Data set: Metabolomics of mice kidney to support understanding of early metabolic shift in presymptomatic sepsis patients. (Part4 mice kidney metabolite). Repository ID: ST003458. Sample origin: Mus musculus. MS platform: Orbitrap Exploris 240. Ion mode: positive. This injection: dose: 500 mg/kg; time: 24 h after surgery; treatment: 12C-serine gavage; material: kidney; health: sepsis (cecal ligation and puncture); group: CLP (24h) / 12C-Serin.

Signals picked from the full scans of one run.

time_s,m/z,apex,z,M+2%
405,340.260,4.8e5,-,-
405,206.154,3.8e5,-,-
405,593.667,3.7e5,-,-
405,302.149,2.9e5,-,-
405,331.163,2.7e5,-,-
405,190.086,2.6e5,-,-
405,123.117,2.3e5,-,-
405,513.824,2.3e5,-,-
405,684.763,2.3e5,-,-
405,472.260,2.0e5,-,-
405,405.215,1.9e5,-,-
406,273.121,1.2e6,-,-
406,600.315,1.2e6,1,-
406,180.102,1.1e6,-,-
406,642.352,9.1e5,2,-
406,597.837,8.3e5,2,-
406,800.095,4.1e5,3,-
406,578.852,4.0e5,2,-
406,708.763,3.8e5,-,-
406,588.995,3.6e5,3,-
406,518.291,3.5e5,-,-
406,822.109,3.3e5,3,-
406,785.182,2.6e5,-,-
406,310.150,2.4e5,-,-
406,710.439,2.4e5,2,-
406,474.293,2.0e5,-,-
406,359.164,1.2e6,-,-
406,538.249,1.0e6,-,-
406,357.152,9.9e5,-,-
406,516.267,9.0e5,-,-
406,344.222,8.2e5,-,-
406,557.334,4.6e5,1,-
406,580.825,4.1e5,2,-
406,384.190,4.0e5,-,-
406,782.759,3.9e5,3,-
406,352.197,3.6e5,-,-
406,233.102,3.0e5,-,-
406,688.368,2.9e5,-,-
406,785.436,2.8e5,-,-
406,661.135,2.7e5,-,-
406,166.086,2.4e5,-,-
406,587.321,2.2e5,-,-
406,587.572,2.1e5,-,-
406,628.348,2.1e5,-,-
406,689.367,2.1e5,-,-
406,117.091,1.9e5,-,-
407,564.360,1.4e6,1,-
407,694.914,8.8e5,2,-
407,472.782,7.8e5,-,-
407,695.165,6.7e5,-,-
407,604.845,6.5e5,2,-
407,413.276,5.6e5,-,-
407,626.285,5.3e5,-,-
407,437.240,4.6e5,-,-
407,694.664,4.4e5,-,-
407,591.076,3.6e5,-,-
407,796.433,3.3e5,-,-
407,488.254,3.2e5,-,-
407,787.433,2.8e5,1,-
407,421.245,2.7e5,-,-
407,472.350,2.4e5,-,-
407,662.032,2.1e5,3,-
407,500.356,1.9e5,-,-
407,783.765,1.9e5,-,-
408,530.330,1.6e6,-,-
408,572.814,1.0e6,2,-
408,763.115,4.1e5,-,-
408,193.143,4.0e5,-,-
408,691.723,3.3e5,-,-
408,714.733,2.9e5,-,-
408,572.587,2.8e5,-,-
408,459.222,2.5e5,-,-
408,684.431,2.3e5,-,-
408,589.824,1.9e5,2,-
408,666.862,1.9e5,-,-
408,423.258,1.2e6,1,-
408,306.145,8.2e5,-,-
408,299.140,6.0e5,-,-
408,316.187,4.9e5,-,-
408,394.234,4.3e5,-,-
408,553.777,3.1e5,-,-
408,613.373,2.8e5,-,-
408,164.074,2.5e5,-,-
408,531.807,2.4e5,-,-
408,203.139,2.1e5,-,-
408,744.408,2.1e5,-,-
409,472.766,1.5e6,2,-
409,594.315,8.7e5,2,-
409,199.144,6.1e5,-,-
409,504.282,5.4e5,-,-
409,681.705,4.8e5,3,-
409,278.142,4.8e5,-,-
409,813.489,3.0e5,-,-
409,340.163,2.8e5,-,-
409,801.434,2.7e5,-,-
410,608.386,9.7e5,-,-
410,249.127,7.7e5,-,-
410,839.474,5.2e5,2,-
410,423.230,4.2e5,-,-
410,481.605,2.4e5,-,-
410,696.596,1.5e6,-,-
410,696.797,1.3e6,-,-
410,696.996,1.2e6,-,-
410,696.397,1.2e6,-,-
410,580.665,9.5e5,-,-
410,870.494,8.6e5,2,-
410,870.744,8.1e5,-,-
410,433.248,7.6e5,-,-
410,697.198,7.2e5,-,-
410,580.832,6.9e5,-,-
410,572.341,6.7e5,-,-
410,316.223,6.4e5,-,-
410,188.128,6.1e5,-,-
410,673.591,5.7e5,-,-
410,604.010,5.5e5,-,-
410,425.237,4.5e5,-,-
410,719.149,4.5e5,2,-
410,338.205,4.4e5,-,-
410,719.397,4.0e5,-,-
410,653.768,3.7e5,-,-
410,870.243,3.5e5,-,-
410,498.832,3.4e5,2,-
410,673.992,3.2e5,-,-
410,455.230,3.2e5,-,-
410,653.969,3.2e5,-,-
410,816.482,2.4e5,-,-
410,152.107,2.4e5,-,-
410,594.355,2.4e5,-,-
410,673.391,2.3e5,-,-
410,674.192,2.3e5,-,-
410,202.144,2.3e5,-,-
410,653.385,2.2e5,-,-
410,107.085,2.1e5,-,-
410,659.358,1.9e5,-,-
411,648.365,1.6e6,2,-
411,290.150,1.3e6,-,-
411,387.261,1.2e6,-,-
411,474.283,9.2e5,-,-
411,302.208,5.6e5,-,-
411,409.243,4.6e5,-,-
411,403.255,4.0e5,-,-
411,580.498,3.6e5,2,-
411,557.335,3.5e5,-,-
411,832.713,3.5e5,2,-
411,707.424,3.2e5,-,-
411,832.963,3.2e5,-,-
411,153.091,2.7e5,-,-
411,764.399,2.6e5,-,-
411,545.331,2.1e5,-,-
411,317.126,1.9e5,-,-
412,668.113,5.6e5,-,-
412,667.863,4.5e5,2,-
412,417.271,4.4e5,-,-
412,890.482,3.2e5,3,-
412,442.237,3.2e5,-,-
412,794.943,3.1e5,-,-
412,850.444,2.4e5,-,-
412,172.133,1.6e6,1,-
412,479.774,1.4e6,2,-
412,372.190,1.1e6,1,-
412,342.239,1.1e6,-,-
412,494.296,8.4e5,-,-
412,226.141,8.2e5,-,-
412,155.107,8.1e5,-,-
412,683.380,8.1e5,-,-
412,132.102,8.0e5,-,-
412,320.161,8.0e5,-,-
412,652.413,6.7e5,-,-
412,514.335,6.7e5,-,-
412,684.385,5.9e5,-,-
412,656.691,5.6e5,3,-
412,406.755,4.6e5,-,-
412,523.350,4.1e5,-,-
412,173.117,4.0e5,-,-
412,812.415,3.8e5,-,-
412,109.101,3.4e5,-,-
412,721.387,2.7e5,-,-
412,261.160,2.5e5,-,-
412,645.945,2.5e5,-,-
412,431.250,2.3e5,-,-
412,641.354,2.3e5,-,-
412,737.837,2.0e5,-,-
413,86.096,1.0e6,-,-
413,773.405,8.5e5,3,-
413,241.105,6.7e5,-,-
413,413.276,6.0e5,-,-
413,165.091,5.9e5,-,-
413,781.212,5.4e5,-,-
413,387.297,5.1e5,-,-
413,807.180,4.6e5,-,-
413,183.102,4.3e5,-,-
413,585.385,4.2e5,-,-
413,806.927,3.4e5,2,-
413,574.822,2.6e5,-,-
413,166.086,2.6e5,-,-
413,137.096,2.6e5,-,-
413,643.104,2.4e5,-,-
413,878.862,2.2e5,-,-
413,548.328,2.0e5,-,-
413,806.677,1.9e5,-,-
